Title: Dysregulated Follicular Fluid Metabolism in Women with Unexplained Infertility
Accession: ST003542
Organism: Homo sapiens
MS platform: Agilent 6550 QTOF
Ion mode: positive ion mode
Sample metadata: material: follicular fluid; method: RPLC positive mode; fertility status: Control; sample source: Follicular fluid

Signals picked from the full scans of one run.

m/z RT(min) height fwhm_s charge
426.6729 17.28 8.1e2 23 -
120.0884 17.28 7.5e2 35 -
157.0971 17.28 6.8e2 18 -
200.0916 17.28 5.9e2 35 -
167.1424 17.28 4.9e2 12 -
103.0535 17.28 4.9e2 26 -
136.9650 17.28 4.9e2 12 -
434.6326 17.28 4.8e2 15 -
192.0167 17.28 4.4e2 14 -
140.0701 17.28 4.2e2 20 -
156.0327 17.28 3.7e2 27 -
163.1209 17.30 2.3e3 33 -
135.0438 17.30 1.8e3 45 -
333.1020 17.30 1.8e3 43 1
125.0592 17.30 1.0e3 33 -
132.0798 17.30 8.3e2 26 -
133.9268 17.30 8.0e2 94 -
162.9825 17.30 6.4e2 12 -
370.3515 17.30 6.4e2 66 -
175.1448 17.30 6.1e2 23 -
164.9263 17.30 5.1e2 15 -
127.1217 17.30 5.1e2 12 -
254.8218 17.30 4.8e2 23 -
134.8852 17.30 4.7e2 22 -
287.9384 17.30 4.5e2 20 -
407.1074 17.30 3.5e2 20 -
205.0802 17.30 3.0e2 15 -
178.1212 17.33 1.2e3 15 -
252.1419 17.33 9.1e2 34 -
146.0592 17.33 8.9e2 45 -
198.1221 17.33 5.9e2 20 -
154.1316 17.33 5.7e2 7 -
229.0869 17.33 4.7e2 14 -
114.9833 17.35 1.3e3 60 -
190.0694 17.35 1.2e3 54 -
222.1110 17.35 5.5e2 35 -
221.0760 17.35 4.3e2 18 -
231.0524 17.35 3.9e2 24 -
158.9724 17.39 3.0e3 115 -
187.0025 17.39 5.2e2 51 -
